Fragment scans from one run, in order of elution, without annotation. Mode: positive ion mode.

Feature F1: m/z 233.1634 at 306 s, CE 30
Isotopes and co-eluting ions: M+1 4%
mz=117.0853, intensity=100

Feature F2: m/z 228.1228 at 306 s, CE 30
mz=114.0665, intensity=100
mz=115.0704, intensity=70

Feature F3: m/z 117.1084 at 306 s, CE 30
mz=75.0634, intensity=12
mz=89.0903, intensity=100
mz=107.1012, intensity=14

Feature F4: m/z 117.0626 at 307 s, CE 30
mz=75.0632, intensity=15
mz=89.0903, intensity=100
mz=107.1007, intensity=15

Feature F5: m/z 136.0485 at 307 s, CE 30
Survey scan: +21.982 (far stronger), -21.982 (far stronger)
mz=88.0285, intensity=49
mz=136.0487, intensity=100

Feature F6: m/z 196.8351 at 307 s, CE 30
mz=197.1309, intensity=1
mz=197.1735, intensity=100
mz=197.2076, intensity=1
mz=197.2158, intensity=1

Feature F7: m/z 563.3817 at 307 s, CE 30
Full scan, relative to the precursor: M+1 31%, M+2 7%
mz=114.0665, intensity=100

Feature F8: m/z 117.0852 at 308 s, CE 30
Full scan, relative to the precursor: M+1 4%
mz=75.0633, intensity=1
mz=89.0902, intensity=10
mz=107.1012, intensity=1
mz=117.0853, intensity=100

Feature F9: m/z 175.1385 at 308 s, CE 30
mz=59.0607, intensity=100

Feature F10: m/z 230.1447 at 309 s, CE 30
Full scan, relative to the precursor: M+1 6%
mz=114.0665, intensity=95
mz=117.0853, intensity=100
mz=230.1416, intensity=9

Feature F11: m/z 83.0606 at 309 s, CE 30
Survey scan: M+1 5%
mz=56.0499, intensity=2
mz=83.0605, intensity=100

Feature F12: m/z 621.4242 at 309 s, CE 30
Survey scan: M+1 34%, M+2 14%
mz=114.0665, intensity=100

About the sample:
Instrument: Thermo Q Exactive Plus Orbitrap
Method: HILIC, positive mode
Run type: pooled QC
This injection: material: Jejunum
Dataset: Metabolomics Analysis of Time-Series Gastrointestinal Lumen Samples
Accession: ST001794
